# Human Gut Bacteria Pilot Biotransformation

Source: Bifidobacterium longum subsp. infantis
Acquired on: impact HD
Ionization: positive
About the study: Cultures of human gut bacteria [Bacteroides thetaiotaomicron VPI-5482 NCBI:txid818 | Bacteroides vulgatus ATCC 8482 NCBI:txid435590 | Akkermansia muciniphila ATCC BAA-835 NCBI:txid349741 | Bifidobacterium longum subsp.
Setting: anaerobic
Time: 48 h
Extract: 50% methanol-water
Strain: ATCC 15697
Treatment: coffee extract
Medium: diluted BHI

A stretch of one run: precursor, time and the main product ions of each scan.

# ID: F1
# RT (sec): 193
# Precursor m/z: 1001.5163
- 1001.5164 [100]
- 984.4891 [4]
- 773.4081 [8]
- 772.4097 [16]
- 745.4122 [3]
- 744.4113 [6]
- 741.3948 [6]
- 595.3288 [12]
- 594.3235 [33]
- 562.2623 [3]
- 512.2850 [3]
- 440.2471 [2]
- 366.2095 [5]
- 365.2056 [18]
- 338.2124 [2]
- 337.2102 [10]
- 261.1026 [4]
- 230.0910 [8]

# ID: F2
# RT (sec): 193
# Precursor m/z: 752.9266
- 654.3676 [17]
- 653.3629 [38]
- 639.3558 [8]
- 638.3514 [23]
- 637.3378 [9]
- 636.3490 [12]
- 635.3487 [17]
- 540.2755 [12]
- 537.3041 [10]
- 454.2433 [9]
- 453.2379 [26]
- 425.2423 [9]
- 340.1490 [25]
- 316.1735 [13]
- 229.1302 [7]
- 226.0946 [13]
- 216.1182 [15]
- 215.1138 [100]

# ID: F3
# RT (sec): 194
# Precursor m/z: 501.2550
- 437.1789 [11]
- 408.1838 [8]
- 399.1936 [8]
- 337.2096 [17]
- 261.1031 [8]
- 245.1032 [13]
- 233.1048 [8]
- 231.0942 [13]
- 230.0907 [100]
- 229.1329 [7]
- 217.1081 [7]
- 213.0599 [21]
- 183.1187 [21]
- 155.0474 [17]
- 136.0379 [12]
- 133.0225 [8]
- 120.0411 [10]
- 70.0118 [27]

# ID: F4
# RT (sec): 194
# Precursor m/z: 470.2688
- 410.2429 [12]
- 382.1189 [15]
- 342.1895 [11]
- 230.1333 [12]
- 229.1317 [100]
- 217.1089 [10]
- 217.0579 [45]
- 212.0773 [11]
- 189.0583 [35]
- 171.0455 [32]
- 159.0430 [17]
- 157.0653 [11]
- 155.0481 [16]
- 129.0275 [20]
- 127.0467 [14]
- 120.0394 [26]
- 86.0474 [10]
- 70.0108 [34]

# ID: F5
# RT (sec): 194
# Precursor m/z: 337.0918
- 337.0955 [33]
- 292.9687 [23]
- 266.1391 [27]
- 244.1418 [44]
- 217.1075 [17]
- 215.9599 [90]
- 197.9455 [78]
- 179.9347 [32]
- 147.0766 [31]
- 130.0490 [21]
- 129.0628 [35]
- 120.0411 [23]
- 119.9194 [19]
- 110.0282 [100]
- 101.9044 [39]
- 98.9305 [17]
- 84.0308 [28]
- 70.0123 [18]

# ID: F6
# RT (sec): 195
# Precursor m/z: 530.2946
- 530.2922 [2]
- 399.1912 [2]
- 376.2119 [4]
- 302.1341 [5]
- 284.1219 [6]
- 274.1359 [3]
- 245.1068 [2]
- 230.1346 [11]
- 229.1312 [100]
- 217.1078 [2]
- 183.1197 [3]
- 156.0505 [5]
- 155.0474 [52]
- 128.0502 [2]
- 127.0471 [39]
- 120.0401 [10]
- 86.0477 [2]
- 70.0119 [7]

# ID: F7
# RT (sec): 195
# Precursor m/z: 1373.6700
- 1373.6699 [83]
- 1145.5142 [13]
- 936.4296 [15]
- 935.4266 [50]
- 934.4207 [97]
- 917.4139 [10]
- 916.4064 [18]
- 906.4268 [13]
- 822.3436 [10]
- 821.3392 [27]
- 647.3027 [15]
- 619.2785 [9]
- 553.3301 [13]
- 534.2175 [16]
- 441.2454 [23]
- 440.2434 [100]
- 229.1307 [36]
- 212.0778 [19]

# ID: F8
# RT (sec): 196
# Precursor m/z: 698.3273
- 698.3229 [8]
- 590.7886 [7]
- 590.2837 [8]
- 554.7667 [29]
- 462.2277 [12]
- 440.2393 [10]
- 429.2090 [9]
- 428.2087 [32]
- 331.1512 [7]
- 288.1023 [19]
- 229.1313 [100]
- 217.0572 [69]
- 212.0767 [7]
- 189.0575 [10]
- 171.0457 [9]
- 120.0390 [10]
- 86.0487 [8]
- 70.0113 [14]

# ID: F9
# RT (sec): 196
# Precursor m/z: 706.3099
- 706.3118 [100]
- 684.3015 [8]
- 598.7696 [8]
- 598.2714 [15]
- 592.2312 [9]
- 589.2681 [7]
- 563.2495 [14]
- 562.7546 [20]
- 506.2081 [7]
- 440.2439 [17]
- 430.1355 [7]
- 428.2135 [8]
- 288.0989 [10]
- 229.1318 [46]
- 217.0582 [32]
- 212.0755 [13]
- 120.0363 [7]
- 70.0132 [9]

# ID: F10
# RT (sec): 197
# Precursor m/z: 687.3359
- 685.3735 [7]
- 647.3022 [5]
- 619.2781 [5]
- 534.2145 [13]
- 516.2051 [5]
- 441.2422 [5]
- 440.2453 [18]
- 343.1870 [6]
- 309.1297 [6]
- 288.1025 [9]
- 230.1343 [10]
- 229.1314 [100]
- 217.0566 [18]
- 213.0975 [9]
- 212.0768 [14]
- 189.0586 [6]
- 167.0491 [8]
- 70.0115 [8]

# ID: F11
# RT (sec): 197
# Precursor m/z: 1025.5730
- 1025.5732 [100]
- 926.5114 [9]
- 829.4509 [12]
- 828.4366 [31]
- 827.4335 [80]
- 782.4693 [15]
- 781.4647 [25]
- 683.3971 [23]
- 682.3951 [48]
- 654.4041 [8]
- 584.3261 [10]
- 583.3240 [38]
- 555.3264 [6]
- 554.3337 [13]
- 455.2589 [14]
- 342.1670 [12]
- 245.0971 [6]
- 197.1018 [5]

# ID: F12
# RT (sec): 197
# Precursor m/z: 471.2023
- 410.2405 [11]
- 382.1225 [15]
- 342.1874 [12]
- 230.1341 [20]
- 229.1303 [100]
- 217.0586 [21]
- 189.0586 [24]
- 185.0638 [12]
- 183.1177 [14]
- 171.0432 [17]
- 157.0625 [14]
- 155.0488 [12]
- 129.0662 [15]
- 127.0462 [22]
- 120.0385 [33]
- 116.0307 [14]
- 86.0485 [11]
- 70.0120 [50]

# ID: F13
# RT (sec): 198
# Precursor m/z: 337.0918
- 337.0869 [28]
- 313.1749 [11]
- 292.9716 [26]
- 274.9554 [14]
- 244.1431 [30]
- 215.9593 [64]
- 197.9470 [54]
- 179.9353 [42]
- 147.0786 [36]
- 139.0865 [11]
- 130.0463 [13]
- 129.0629 [25]
- 119.9193 [18]
- 110.0283 [100]
- 101.9040 [26]
- 98.9309 [19]
- 84.0316 [24]
- 70.0111 [20]

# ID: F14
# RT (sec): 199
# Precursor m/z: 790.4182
- 790.4191 [81]
- 627.3512 [7]
- 562.2681 [6]
- 531.2955 [7]
- 530.2948 [17]
- 505.2412 [8]
- 408.1823 [14]
- 384.2218 [24]
- 383.2187 [100]
- 286.1589 [27]
- 261.1039 [22]
- 245.1064 [8]
- 233.1054 [18]
- 230.1357 [6]
- 229.1315 [55]
- 155.0475 [12]
- 136.0381 [7]
- 120.0399 [6]

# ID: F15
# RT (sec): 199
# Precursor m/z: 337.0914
- 337.0920 [23]
- 313.1708 [8]
- 292.9675 [11]
- 266.1425 [8]
- 249.1104 [8]
- 244.1423 [18]
- 215.9597 [64]
- 197.9471 [42]
- 179.9332 [34]
- 147.0789 [14]
- 130.0491 [10]
- 129.0638 [14]
- 120.0397 [17]
- 119.9183 [10]
- 110.0283 [100]
- 101.9053 [30]
- 84.0308 [19]
- 70.0119 [27]

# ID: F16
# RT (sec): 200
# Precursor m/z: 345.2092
- 341.1678 [7]
- 285.0461 [7]
- 251.1306 [65]
- 244.1454 [19]
- 240.1038 [11]
- 229.1301 [19]
- 223.1312 [49]
- 214.1048 [12]
- 197.0798 [6]
- 179.1074 [8]
- 178.1050 [13]
- 163.0425 [25]
- 155.0606 [6]
- 129.0654 [11]
- 110.0280 [100]
- 104.9918 [7]
- 86.0475 [11]
- 70.0131 [30]

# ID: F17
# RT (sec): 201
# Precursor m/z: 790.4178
- 790.4178 [87]
- 627.3499 [8]
- 562.2672 [6]
- 531.2980 [7]
- 530.2921 [19]
- 505.2405 [6]
- 408.1812 [11]
- 384.2211 [26]
- 383.2184 [100]
- 286.1577 [27]
- 261.1035 [26]
- 245.1066 [6]
- 233.1057 [17]
- 230.1342 [7]
- 229.1309 [63]
- 155.0461 [11]
- 136.0377 [11]
- 120.0396 [8]

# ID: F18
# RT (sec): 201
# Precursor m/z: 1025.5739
- 1025.5735 [100]
- 927.5051 [7]
- 926.5016 [17]
- 684.3978 [6]
- 683.3963 [24]
- 682.3931 [66]
- 654.3976 [7]
- 584.3239 [7]
- 583.3212 [18]
- 555.3338 [6]
- 554.3289 [14]
- 486.2675 [6]
- 472.2369 [7]
- 455.2580 [10]
- 441.2427 [7]
- 344.1677 [11]
- 197.1016 [14]
- 169.1024 [7]

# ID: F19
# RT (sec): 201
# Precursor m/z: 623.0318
- 623.0318 [100]
- 559.0152 [4]
- 558.0137 [24]
- 541.0052 [9]
- 540.0026 [76]
- 477.9837 [28]
- 475.9877 [14]
- 457.9767 [4]
- 455.9789 [11]
- 415.9631 [10]
- 413.9681 [10]
- 393.9592 [14]
- 351.9473 [6]
- 331.9382 [7]
- 289.9230 [4]

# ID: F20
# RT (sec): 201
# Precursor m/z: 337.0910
- 337.0919 [35]
- 292.9679 [21]
- 244.1441 [30]
- 217.1066 [11]
- 215.9595 [56]
- 197.9470 [85]
- 179.9331 [26]
- 155.9478 [11]
- 147.0775 [26]
- 130.0480 [17]
- 129.0629 [34]
- 120.0408 [19]
- 119.9192 [22]
- 110.0282 [100]
- 104.0061 [11]
- 101.9050 [43]
- 98.9296 [12]
- 84.0311 [17]

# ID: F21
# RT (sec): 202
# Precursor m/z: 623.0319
- 623.0317 [100]
- 558.0137 [29]
- 541.0056 [10]
- 540.0022 [77]
- 477.9836 [33]
- 475.9871 [19]
- 457.9742 [5]
- 455.9812 [15]
- 415.9633 [10]
- 413.9682 [13]
- 393.9591 [16]
- 353.9421 [5]
- 351.9495 [5]
- 331.9390 [9]
- 289.9283 [4]

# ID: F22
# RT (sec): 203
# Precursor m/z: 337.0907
- 337.0945 [31]
- 292.9683 [26]
- 274.9540 [20]
- 244.1425 [49]
- 217.1101 [13]
- 215.9606 [78]
- 197.9467 [57]
- 179.9341 [36]
- 155.9501 [10]
- 147.0762 [19]
- 130.0461 [15]
- 129.0631 [27]
- 120.0400 [22]
- 110.0282 [100]
- 101.9052 [22]
- 98.9299 [15]
- 84.0306 [29]
- 70.0126 [15]

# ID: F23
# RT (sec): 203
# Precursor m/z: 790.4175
- 790.4190 [70]
- 627.3500 [7]
- 530.2935 [14]
- 505.2451 [10]
- 408.1814 [9]
- 384.2220 [23]
- 383.2186 [100]
- 286.1578 [35]
- 261.1031 [12]
- 245.1040 [7]
- 233.1040 [11]
- 230.1334 [7]
- 229.1312 [51]
- 217.1064 [6]
- 155.0480 [9]
- 136.0379 [11]
- 120.0397 [7]
- 70.0124 [6]

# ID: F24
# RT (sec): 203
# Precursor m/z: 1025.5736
- 1025.5718 [100]
- 927.5048 [9]
- 926.5057 [15]
- 829.4531 [8]
- 827.4304 [7]
- 684.3915 [7]
- 683.3975 [25]
- 682.3928 [71]
- 654.3982 [7]
- 584.3273 [12]
- 583.3209 [17]
- 555.3387 [8]
- 554.3298 [12]
- 472.2294 [11]
- 455.2607 [7]
- 441.2398 [7]
- 344.1687 [10]
- 197.1005 [14]

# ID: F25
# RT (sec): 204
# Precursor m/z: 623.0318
- 623.0320 [100]
- 558.0137 [30]
- 541.0079 [10]
- 540.0032 [86]
- 477.9840 [31]
- 475.9874 [18]
- 457.9766 [5]
- 455.9807 [14]
- 415.9633 [11]
- 413.9683 [11]
- 393.9600 [19]
- 353.9438 [4]
- 351.9461 [9]
- 331.9390 [10]
- 329.9433 [5]
- 289.9245 [6]
- 287.9301 [4]

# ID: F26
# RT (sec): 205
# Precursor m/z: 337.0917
- 337.0924 [53]
- 292.9679 [32]
- 274.9565 [14]
- 266.1386 [19]
- 252.9506 [11]
- 245.1098 [13]
- 244.1444 [46]
- 215.9583 [64]
- 197.9469 [100]
- 179.9329 [33]
- 155.0583 [11]
- 129.0627 [27]
- 120.0405 [28]
- 116.9452 [13]
- 110.0284 [100]
- 101.9046 [47]
- 84.0325 [24]
- 70.0115 [28]

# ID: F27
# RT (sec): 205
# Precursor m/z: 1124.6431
- 1124.6447 [58]
- 928.5101 [16]
- 927.5095 [47]
- 926.5028 [100]
- 827.4325 [5]
- 783.4648 [5]
- 782.4698 [25]
- 781.4648 [44]
- 682.3943 [7]
- 653.4005 [10]
- 585.3347 [5]
- 584.3288 [17]
- 583.3237 [41]
- 555.3298 [6]
- 472.2363 [11]
- 455.2620 [13]
- 344.1704 [11]
- 342.1669 [8]

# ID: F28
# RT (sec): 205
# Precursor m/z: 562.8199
- 555.3258 [36]
- 472.2862 [38]
- 455.2599 [64]
- 427.2660 [18]
- 344.1674 [100]
- 342.1656 [29]
- 326.1577 [32]
- 292.1482 [27]
- 245.1019 [25]
- 229.0899 [25]
- 227.0785 [72]
- 217.1055 [19]
- 199.1159 [33]
- 199.0792 [42]
- 171.1177 [61]
- 86.0480 [21]
- 72.0274 [22]
- 70.0123 [23]

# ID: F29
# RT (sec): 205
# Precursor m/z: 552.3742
- 552.3745 [10]
- 439.2863 [3]
- 342.2242 [4]
- 324.2154 [11]
- 306.2033 [4]
- 296.2154 [2]
- 230.1346 [16]
- 229.1310 [100]
- 212.1207 [7]
- 211.1189 [43]
- 184.1256 [3]
- 183.1202 [34]
- 120.0405 [4]
- 116.0283 [4]
- 86.0472 [8]
- 84.0316 [2]
- 83.9965 [2]
- 70.0108 [10]

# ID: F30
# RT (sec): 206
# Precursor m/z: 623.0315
- 623.0317 [100]
- 558.0147 [29]
- 541.0055 [10]
- 540.0028 [77]
- 478.9807 [4]
- 477.9835 [32]
- 475.9870 [18]
- 457.9767 [5]
- 455.9804 [15]
- 415.9636 [12]
- 413.9671 [11]
- 393.9601 [15]
- 351.9470 [5]
- 331.9395 [9]
- 289.9257 [4]

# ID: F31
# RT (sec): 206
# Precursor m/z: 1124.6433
- 1124.6442 [57]
- 928.5110 [19]
- 927.5094 [59]
- 926.5031 [100]
- 909.4849 [7]
- 827.4406 [7]
- 783.4690 [7]
- 782.4655 [34]
- 781.4672 [65]
- 653.4026 [9]
- 584.3279 [15]
- 583.3218 [53]
- 473.2386 [9]
- 472.2351 [14]
- 455.2565 [16]
- 454.2286 [7]
- 344.1699 [17]
- 342.1681 [14]

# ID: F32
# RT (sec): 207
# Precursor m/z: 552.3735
- 552.3762 [18]
- 342.2280 [8]
- 337.0882 [9]
- 324.2139 [12]
- 245.0615 [4]
- 244.1053 [5]
- 231.1388 [4]
- 230.1331 [15]
- 229.1319 [100]
- 211.1184 [55]
- 184.1224 [7]
- 183.1195 [40]
- 171.0404 [6]
- 129.0640 [4]
- 120.0426 [8]
- 110.0280 [8]
- 86.0492 [14]
- 70.0102 [12]

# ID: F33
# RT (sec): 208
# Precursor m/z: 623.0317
- 623.0319 [100]
- 558.0143 [28]
- 541.0068 [9]
- 540.0026 [78]
- 478.9816 [5]
- 477.9843 [31]
- 475.9886 [17]
- 457.9768 [5]
- 455.9818 [12]
- 415.9634 [10]
- 413.9678 [10]
- 393.9611 [16]
- 353.9441 [4]
- 351.9485 [7]
- 331.9407 [9]
- 291.9186 [4]
- 125.9513 [4]

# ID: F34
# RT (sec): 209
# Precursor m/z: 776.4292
- 773.3681 [9]
- 726.4337 [15]
- 725.4124 [22]
- 707.4059 [20]
- 626.3526 [23]
- 585.3303 [8]
- 584.3221 [13]
- 583.3219 [44]
- 527.2842 [7]
- 486.2696 [8]
- 395.2621 [16]
- 331.1492 [12]
- 329.1827 [7]
- 246.0937 [19]
- 245.0908 [100]
- 230.0901 [11]
- 229.1345 [10]
- 198.1019 [8]

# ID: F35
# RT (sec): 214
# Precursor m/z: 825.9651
- 726.4281 [21]
- 725.4203 [26]
- 708.4119 [16]
- 707.4141 [17]
- 627.3538 [8]
- 583.3229 [38]
- 496.3147 [8]
- 486.2698 [8]
- 472.2368 [10]
- 454.2199 [8]
- 395.2581 [18]
- 345.1717 [14]
- 344.1694 [100]
- 331.1485 [16]
- 296.1799 [14]
- 230.0920 [16]
- 229.0967 [14]
- 227.0768 [14]

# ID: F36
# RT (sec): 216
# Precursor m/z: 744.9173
- 686.3976 [13]
- 625.3869 [8]
- 624.8818 [16]
- 607.3046 [10]
- 550.2827 [27]
- 522.2795 [7]
- 438.2001 [22]
- 437.1954 [65]
- 410.1985 [12]
- 409.2002 [50]
- 339.1260 [17]
- 338.1238 [44]
- 230.1329 [11]
- 230.0886 [8]
- 229.1309 [100]
- 197.1024 [17]
- 169.1007 [61]
- 70.0121 [20]

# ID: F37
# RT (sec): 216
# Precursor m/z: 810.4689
- 639.3498 [4]
- 638.3525 [4]
- 636.3953 [3]
- 624.3762 [3]
- 537.2914 [3]
- 467.2664 [4]
- 459.2466 [7]
- 391.2303 [3]
- 362.1834 [3]
- 361.1835 [20]
- 360.1806 [100]
- 264.1220 [6]
- 263.1215 [17]
- 245.0847 [3]
- 228.1125 [6]
- 200.1146 [4]
- 197.1013 [3]
- 163.0060 [3]

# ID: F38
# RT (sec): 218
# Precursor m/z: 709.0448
- 633.6698 [16]
- 633.3355 [27]
- 632.9988 [26]
- 583.3254 [5]
- 344.1723 [6]
- 308.1813 [5]
- 245.0913 [9]
- 228.1112 [23]
- 211.1169 [8]
- 201.1164 [12]
- 200.1117 [100]
- 183.1205 [14]
- 183.0828 [11]
- 155.0827 [11]
- 141.0648 [7]
- 126.0154 [5]
- 86.0478 [7]
- 70.0125 [9]

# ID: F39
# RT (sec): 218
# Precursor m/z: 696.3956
- 638.3511 [16]
- 584.3289 [9]
- 583.3248 [29]
- 555.3254 [6]
- 472.2899 [9]
- 467.7706 [5]
- 455.2584 [8]
- 427.2626 [7]
- 355.1505 [6]
- 342.1659 [17]
- 308.1828 [8]
- 296.1797 [6]
- 246.0941 [15]
- 245.0916 [100]
- 228.1118 [12]
- 200.1124 [35]
- 155.0827 [6]
- 70.0110 [6]

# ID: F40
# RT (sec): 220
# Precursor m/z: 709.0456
- 638.3540 [5]
- 634.0064 [13]
- 633.6694 [8]
- 633.3312 [15]
- 632.9995 [20]
- 600.6494 [5]
- 245.0935 [19]
- 229.1344 [5]
- 228.1102 [19]
- 211.1157 [7]
- 201.1144 [10]
- 200.1123 [100]
- 183.1172 [6]
- 183.0825 [14]
- 155.0830 [17]
- 141.0675 [5]
- 86.0461 [9]
- 70.0108 [8]

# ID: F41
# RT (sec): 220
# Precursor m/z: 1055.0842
- 1055.0745 [21]
- 1032.6176 [11]
- 942.5226 [17]
- 942.0233 [33]
- 941.5167 [78]
- 941.0170 [50]
- 932.5151 [10]
- 849.4083 [16]
- 828.4399 [25]
- 827.4333 [54]
- 819.4713 [17]
- 818.9651 [17]
- 583.3223 [28]
- 325.1742 [12]
- 308.1844 [12]
- 245.0909 [100]
- 228.1094 [28]
- 200.1131 [20]

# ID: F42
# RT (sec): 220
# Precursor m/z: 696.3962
- 638.3500 [16]
- 584.3195 [9]
- 583.3217 [29]
- 555.3245 [8]
- 486.2621 [10]
- 472.2825 [7]
- 455.2577 [13]
- 355.1506 [9]
- 342.1660 [18]
- 246.0936 [13]
- 245.0917 [100]
- 228.1102 [9]
- 200.1114 [50]
- 183.0814 [11]
- 155.0826 [9]
- 120.0407 [8]
- 86.0498 [7]
- 70.0111 [8]

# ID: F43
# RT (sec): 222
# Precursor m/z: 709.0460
- 638.3416 [9]
- 634.3347 [6]
- 633.9930 [9]
- 633.6665 [10]
- 633.3406 [37]
- 633.0007 [12]
- 245.0912 [7]
- 228.1114 [18]
- 211.1193 [6]
- 209.0479 [7]
- 201.1194 [9]
- 200.1124 [100]
- 195.0857 [7]
- 183.0839 [14]
- 155.0849 [15]
- 141.0636 [11]
- 126.0133 [8]
- 86.0480 [16]

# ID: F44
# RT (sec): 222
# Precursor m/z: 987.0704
- 947.5724 [6]
- 829.4482 [5]
- 828.4344 [8]
- 827.4352 [26]
- 800.9905 [6]
- 622.3895 [5]
- 585.3312 [6]
- 584.3243 [12]
- 583.3170 [25]
- 555.3254 [7]
- 472.2828 [5]
- 455.2573 [10]
- 373.1559 [8]
- 355.1452 [5]
- 342.1752 [11]
- 246.0945 [15]
- 245.0912 [100]
- 209.0635 [5]

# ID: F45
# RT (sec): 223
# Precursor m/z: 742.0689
- 667.0269 [10]
- 666.6911 [17]
- 666.3609 [33]
- 666.0204 [30]
- 638.3575 [6]
- 344.1723 [8]
- 230.0909 [7]
- 229.1128 [9]
- 228.1113 [18]
- 211.1182 [7]
- 201.1154 [11]
- 200.1121 [100]
- 183.1190 [11]
- 183.0834 [9]
- 155.0836 [20]
- 141.0652 [4]
- 86.0471 [16]
- 70.0127 [6]

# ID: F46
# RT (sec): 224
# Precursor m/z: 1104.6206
- 1104.6245 [30]
- 992.0692 [10]
- 991.5529 [32]
- 991.0540 [59]
- 990.5526 [42]
- 948.4855 [12]
- 927.5156 [19]
- 926.5052 [34]
- 819.4633 [9]
- 818.9635 [11]
- 583.3243 [13]
- 472.2324 [8]
- 345.1736 [28]
- 344.1686 [100]
- 308.1805 [10]
- 228.1101 [14]
- 227.0783 [18]
- 200.1140 [18]

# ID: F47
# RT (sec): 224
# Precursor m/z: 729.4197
- 682.4023 [10]
- 638.3530 [11]
- 584.3297 [21]
- 583.3228 [58]
- 555.3280 [11]
- 467.2661 [13]
- 456.2577 [10]
- 455.2599 [21]
- 403.7331 [9]
- 344.1682 [100]
- 342.1710 [20]
- 337.0925 [14]
- 245.1075 [12]
- 229.0923 [10]
- 228.1089 [20]
- 227.0785 [31]
- 200.1122 [57]
- 199.0817 [12]

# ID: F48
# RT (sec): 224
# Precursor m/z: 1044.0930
- 1032.6228 [8]
- 990.5566 [10]
- 926.5110 [6]
- 867.4850 [6]
- 828.4356 [22]
- 827.4337 [21]
- 639.3497 [6]
- 584.3237 [9]
- 583.3244 [19]
- 455.2542 [6]
- 373.1513 [6]
- 344.1738 [26]
- 342.1584 [7]
- 246.0947 [17]
- 245.0907 [100]
- 226.0920 [8]
- 215.1118 [6]
- 120.0399 [8]

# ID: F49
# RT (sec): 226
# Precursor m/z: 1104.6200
- 1104.6127 [16]
- 992.0540 [15]
- 991.5545 [27]
- 991.0578 [46]
- 990.5588 [38]
- 949.4744 [9]
- 948.4875 [11]
- 927.5045 [22]
- 926.5050 [32]
- 818.9702 [10]
- 638.3556 [8]
- 583.3247 [13]
- 472.2428 [14]
- 345.1712 [15]
- 344.1689 [100]
- 325.1735 [8]
- 308.1762 [10]
- 200.1118 [18]

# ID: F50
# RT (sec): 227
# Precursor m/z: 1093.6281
- 1032.6189 [6]
- 1025.5707 [4]
- 928.5034 [5]
- 927.5113 [20]
- 926.5054 [33]
- 867.4813 [3]
- 865.4890 [4]
- 682.3903 [4]
- 585.3282 [5]
- 584.3282 [5]
- 583.3235 [17]
- 472.2364 [5]
- 455.2543 [4]
- 345.1709 [12]
- 344.1686 [100]
- 342.1672 [3]
- 228.1105 [3]
- 227.0798 [15]

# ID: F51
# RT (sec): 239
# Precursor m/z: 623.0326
- 623.0317 [100]
- 558.0127 [26]
- 541.0076 [8]
- 540.0031 [75]
- 478.9827 [4]
- 477.9839 [30]
- 475.9896 [16]
- 457.9751 [4]
- 455.9799 [14]
- 415.9647 [11]
- 413.9684 [10]
- 393.9614 [13]
- 351.9452 [5]
- 331.9390 [8]
- 289.9243 [4]

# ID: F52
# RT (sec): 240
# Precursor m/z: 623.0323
- 623.0328 [100]
- 558.0140 [32]
- 541.0079 [9]
- 540.0029 [87]
- 478.9818 [4]
- 477.9836 [32]
- 475.9872 [22]
- 457.9744 [5]
- 455.9821 [17]
- 415.9625 [10]
- 413.9671 [12]
- 393.9611 [20]
- 351.9469 [6]
- 331.9388 [8]
- 289.9261 [4]
- 125.9521 [4]

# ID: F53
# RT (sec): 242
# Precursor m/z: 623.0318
- 623.0308 [100]
- 558.0142 [28]
- 541.0027 [8]
- 540.0031 [77]
- 477.9840 [33]
- 475.9883 [16]
- 455.9807 [15]
- 415.9622 [7]
- 413.9680 [10]
- 393.9601 [13]
- 351.9482 [5]
- 331.9384 [7]
- 289.9275 [5]

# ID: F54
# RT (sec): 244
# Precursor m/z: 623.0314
- 623.0330 [100]
- 558.0143 [32]
- 541.0067 [11]
- 540.0031 [86]
- 478.9845 [5]
- 477.9836 [35]
- 475.9880 [20]
- 457.9740 [5]
- 455.9813 [17]
- 415.9640 [12]
- 413.9681 [12]
- 395.9563 [5]
- 393.9605 [18]
- 353.9434 [4]
- 351.9459 [6]
- 331.9394 [12]
- 329.9467 [4]
- 290.9114 [5]

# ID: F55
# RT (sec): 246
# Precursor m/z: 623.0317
- 623.0317 [100]
- 558.0146 [33]
- 541.0064 [11]
- 540.0021 [82]
- 477.9833 [33]
- 475.9884 [19]
- 457.9790 [5]
- 455.9814 [17]
- 415.9620 [11]
- 413.9686 [10]
- 395.9578 [4]
- 393.9600 [20]
- 353.9446 [5]
- 351.9477 [8]
- 349.9512 [4]
- 331.9384 [9]
- 291.9199 [5]
- 289.9283 [5]

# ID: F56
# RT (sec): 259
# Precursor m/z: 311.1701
- 238.0939 [2]
- 237.0909 [19]
- 210.0982 [10]
- 209.0914 [100]
- 192.0811 [3]
- 191.0793 [15]
- 188.9370 [3]
- 181.0949 [8]
- 181.0195 [7]
- 172.9190 [3]
- 170.9220 [3]
- 163.0797 [3]
- 153.0199 [34]
- 152.9126 [4]
- 149.0243 [2]
- 125.0201 [7]
- 111.0008 [10]
- 108.9855 [3]

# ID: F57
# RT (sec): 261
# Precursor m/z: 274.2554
- 274.2560 [100]
- 257.2483 [5]
- 256.2421 [15]
- 230.2253 [4]
- 195.1116 [3]
- 156.0254 [3]
- 152.9731 [4]
- 139.8789 [3]
- 134.9600 [6]
- 116.9448 [5]
- 106.0439 [6]
- 98.9294 [7]
- 88.0265 [7]
- 70.0102 [4]

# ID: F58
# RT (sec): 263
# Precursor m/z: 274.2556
- 274.2543 [100]
- 256.2422 [14]
- 231.2269 [3]
- 230.2187 [4]
- 172.9144 [4]
- 152.8952 [4]
- 116.9415 [3]
- 107.9242 [5]
- 106.0451 [5]
- 102.0453 [6]
- 98.9296 [7]
- 88.0276 [5]
- 67.0011 [3]

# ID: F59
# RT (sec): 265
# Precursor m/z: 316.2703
- 263.2166 [8]
- 256.2439 [10]
- 194.9709 [17]
- 161.0978 [9]
- 150.0263 [7]
- 149.0243 [100]
- 147.0820 [13]
- 134.9599 [10]
- 119.0454 [9]
- 116.9431 [7]
- 111.0369 [10]
- 109.0588 [20]
- 105.9933 [10]
- 104.9890 [38]
- 98.9297 [14]
- 95.0402 [14]
- 93.0252 [8]
- 81.0201 [12]

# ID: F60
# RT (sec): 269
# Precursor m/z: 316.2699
- 292.9696 [5]
- 215.9605 [8]
- 196.9802 [6]
- 194.9700 [6]
- 150.0291 [15]
- 149.0246 [100]
- 147.0816 [10]
- 141.0891 [6]
- 133.0638 [10]
- 125.0573 [9]
- 123.0761 [6]
- 119.0462 [8]
- 116.9451 [9]
- 109.0577 [13]
- 104.9893 [17]
- 98.9293 [17]
- 97.0522 [5]
- 95.0382 [24]

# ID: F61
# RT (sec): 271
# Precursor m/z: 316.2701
- 215.9603 [5]
- 212.9860 [13]
- 194.9691 [23]
- 176.9596 [9]
- 172.9201 [5]
- 150.0273 [14]
- 149.0250 [100]
- 137.0941 [11]
- 134.9603 [6]
- 124.0858 [6]
- 123.0741 [6]
- 109.0597 [11]
- 104.9901 [27]
- 98.9292 [27]
- 95.0376 [9]
- 86.9933 [5]
- 81.0221 [5]
- 70.0110 [5]

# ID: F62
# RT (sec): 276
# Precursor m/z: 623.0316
- 623.0315 [100]
- 558.0165 [30]
- 541.0065 [10]
- 540.0022 [86]
- 477.9833 [29]
- 475.9878 [17]
- 455.9806 [16]
- 415.9649 [12]
- 413.9687 [11]
- 393.9606 [17]
- 353.9442 [4]
- 351.9478 [9]
- 331.9406 [8]
- 329.9432 [4]

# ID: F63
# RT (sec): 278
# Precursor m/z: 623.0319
- 623.0325 [100]
- 558.0148 [33]
- 541.0084 [9]
- 540.0031 [78]
- 477.9834 [33]
- 475.9875 [15]
- 457.9751 [5]
- 455.9809 [14]
- 415.9646 [12]
- 413.9673 [11]
- 393.9596 [18]
- 391.9639 [4]
- 351.9459 [7]
- 331.9399 [10]
- 289.9247 [8]
- 287.9290 [4]

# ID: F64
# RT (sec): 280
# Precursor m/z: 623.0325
- 623.0319 [100]
- 558.0133 [32]
- 541.0082 [9]
- 540.0027 [87]
- 478.9854 [4]
- 477.9838 [27]
- 475.9875 [19]
- 455.9814 [14]
- 415.9639 [10]
- 413.9695 [10]
- 393.9624 [16]
- 353.9432 [6]
- 351.9456 [5]
- 333.9372 [4]
- 331.9405 [7]

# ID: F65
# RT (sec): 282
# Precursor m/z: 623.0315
- 623.0324 [100]
- 558.0139 [24]
- 541.0024 [7]
- 540.0026 [72]
- 478.9857 [4]
- 477.9822 [34]
- 475.9885 [15]
- 457.9765 [6]
- 455.9805 [14]
- 415.9619 [9]
- 413.9682 [11]
- 395.9572 [4]
- 393.9604 [16]
- 351.9468 [6]
- 333.9379 [4]
- 331.9400 [7]
- 289.9265 [5]

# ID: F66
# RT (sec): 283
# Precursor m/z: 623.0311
- 623.0316 [100]
- 558.0121 [25]
- 541.0064 [9]
- 540.0024 [79]
- 478.9842 [4]
- 477.9826 [30]
- 475.9886 [19]
- 457.9771 [5]
- 455.9805 [15]
- 415.9617 [9]
- 413.9667 [11]
- 393.9616 [14]
- 353.9404 [4]
- 351.9473 [6]
- 331.9403 [8]
- 289.9265 [4]
- 269.9182 [4]

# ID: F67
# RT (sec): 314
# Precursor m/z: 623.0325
- 623.0314 [100]
- 558.0165 [26]
- 541.0054 [10]
- 540.0029 [74]
- 477.9850 [28]
- 475.9883 [15]
- 455.9818 [12]
- 415.9662 [10]
- 413.9677 [7]
- 393.9610 [14]
- 351.9454 [5]
- 333.9325 [4]
- 331.9398 [6]

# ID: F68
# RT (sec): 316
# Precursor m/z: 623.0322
- 623.0339 [100]
- 559.0087 [5]
- 558.0164 [31]
- 541.0055 [9]
- 540.0031 [91]
- 478.9835 [6]
- 477.9832 [30]
- 475.9883 [19]
- 457.9760 [7]
- 455.9841 [14]
- 415.9638 [11]
- 413.9680 [11]
- 393.9604 [18]
- 353.9388 [5]
- 351.9471 [6]
- 331.9399 [11]
- 289.9242 [7]
- 287.9304 [4]

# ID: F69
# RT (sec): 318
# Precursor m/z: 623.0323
- 623.0328 [100]
- 559.0117 [4]
- 558.0157 [31]
- 541.0051 [8]
- 540.0035 [84]
- 477.9844 [30]
- 475.9878 [17]
- 457.9802 [4]
- 455.9797 [14]
- 415.9632 [11]
- 413.9701 [6]
- 393.9597 [14]
- 353.9408 [5]
- 351.9459 [6]
- 331.9392 [7]
- 289.9276 [5]
- 287.9300 [4]
- 247.9113 [4]

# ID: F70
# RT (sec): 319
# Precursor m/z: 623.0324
- 623.0323 [100]
- 559.0241 [4]
- 558.0138 [27]
- 541.0032 [9]
- 540.0029 [84]
- 477.9826 [30]
- 475.9858 [19]
- 457.9769 [4]
- 455.9804 [15]
- 415.9611 [11]
- 413.9662 [12]
- 393.9597 [14]
- 353.9428 [4]
- 351.9441 [6]
- 331.9391 [8]
- 291.9240 [4]
- 289.9254 [6]
- 287.9323 [4]

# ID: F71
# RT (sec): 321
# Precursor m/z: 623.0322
- 623.0309 [100]
- 558.0139 [38]
- 541.0042 [10]
- 540.0024 [82]
- 478.9750 [4]
- 477.9837 [32]
- 475.9874 [17]
- 457.9740 [6]
- 455.9815 [17]
- 416.9514 [4]
- 415.9648 [14]
- 413.9670 [14]
- 393.9607 [20]
- 353.9427 [4]
- 351.9483 [8]
- 331.9384 [9]
- 291.9200 [4]
- 289.9237 [6]

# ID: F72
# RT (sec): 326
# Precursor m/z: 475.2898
- 364.1648 [11]
- 363.1594 [87]
- 308.0961 [22]
- 307.0939 [100]
- 269.0413 [5]
- 252.0330 [10]
- 251.0248 [65]
- 228.9555 [7]
- 184.8586 [7]
- 147.0839 [7]
- 128.9144 [11]
- 104.9453 [9]

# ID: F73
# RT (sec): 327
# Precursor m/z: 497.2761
- 497.2741 [100]
- 442.2101 [4]
- 441.2112 [29]
- 364.1512 [3]
- 353.0697 [3]
- 186.9659 [5]
- 175.0048 [3]
- 128.9136 [4]
- 104.9490 [6]

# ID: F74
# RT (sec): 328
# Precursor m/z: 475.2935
- 473.3399 [16]
- 419.2274 [6]
- 365.1625 [4]
- 364.1615 [13]
- 363.1611 [94]
- 325.1009 [3]
- 308.0979 [25]
- 307.0933 [100]
- 252.0294 [14]
- 251.0259 [100]
- 186.9633 [4]
- 174.9843 [5]
- 147.0813 [5]
- 128.9137 [3]
- 104.9475 [4]
